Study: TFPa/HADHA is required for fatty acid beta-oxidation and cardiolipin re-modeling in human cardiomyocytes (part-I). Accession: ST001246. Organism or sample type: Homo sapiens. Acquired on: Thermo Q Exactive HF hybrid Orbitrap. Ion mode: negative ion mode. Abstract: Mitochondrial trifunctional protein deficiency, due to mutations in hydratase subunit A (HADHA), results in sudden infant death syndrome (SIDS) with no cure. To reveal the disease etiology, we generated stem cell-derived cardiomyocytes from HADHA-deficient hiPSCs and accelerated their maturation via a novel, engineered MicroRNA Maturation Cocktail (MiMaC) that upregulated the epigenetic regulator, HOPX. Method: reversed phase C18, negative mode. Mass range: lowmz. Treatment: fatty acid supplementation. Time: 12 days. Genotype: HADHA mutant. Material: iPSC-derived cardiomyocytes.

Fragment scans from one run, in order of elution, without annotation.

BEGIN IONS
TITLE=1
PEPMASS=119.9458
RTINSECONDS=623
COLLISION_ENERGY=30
99.8431 97
101.9157 98
115.6150 100
END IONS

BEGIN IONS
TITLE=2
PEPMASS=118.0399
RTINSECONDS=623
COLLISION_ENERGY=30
89.0791 10
90.9768 10
91.0291 52
100.9248 12
118.0400 100
END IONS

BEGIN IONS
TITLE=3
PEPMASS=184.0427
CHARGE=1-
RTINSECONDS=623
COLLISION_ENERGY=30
76.9687 5
78.9842 1
94.9793 4
157.0511 1
164.0170 1
166.0321 13
182.0266 2
184.0428 100
END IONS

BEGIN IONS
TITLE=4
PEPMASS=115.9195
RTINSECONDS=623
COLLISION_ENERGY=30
89.0132 38
99.9248 10
112.9833 8
115.9194 100
END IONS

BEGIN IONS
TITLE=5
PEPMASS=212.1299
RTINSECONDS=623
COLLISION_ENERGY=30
92.0493 29
136.0428 22
141.0005 29
146.0965 42
148.1121 100
156.0115 24
END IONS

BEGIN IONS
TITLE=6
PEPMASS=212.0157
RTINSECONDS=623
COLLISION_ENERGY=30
92.0493 28
134.0272 6
136.0426 23
141.0004 28
146.0965 38
148.1122 100
156.0116 21
212.0129 6
END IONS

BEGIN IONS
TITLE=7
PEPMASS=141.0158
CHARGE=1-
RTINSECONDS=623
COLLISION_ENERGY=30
100.6466 100
133.2868 100
END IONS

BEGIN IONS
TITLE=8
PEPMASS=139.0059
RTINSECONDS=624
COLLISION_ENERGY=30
96.9589 100
139.0059 40
END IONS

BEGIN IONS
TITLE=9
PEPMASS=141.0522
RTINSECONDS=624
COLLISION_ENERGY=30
96.0541 85
99.0053 100
END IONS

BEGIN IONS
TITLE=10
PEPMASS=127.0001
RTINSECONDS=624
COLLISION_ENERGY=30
81.9438 100
95.0564 94
114.1977 87
END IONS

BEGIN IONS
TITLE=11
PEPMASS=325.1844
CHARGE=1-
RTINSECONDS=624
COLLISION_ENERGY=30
86.9488 1
92.9266 1
183.0121 1
188.9722 1
261.2288 1
300.8422 1
325.1845 100
END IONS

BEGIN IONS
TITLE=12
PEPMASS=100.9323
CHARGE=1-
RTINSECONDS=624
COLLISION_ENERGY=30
99.9246 87
100.9323 100
END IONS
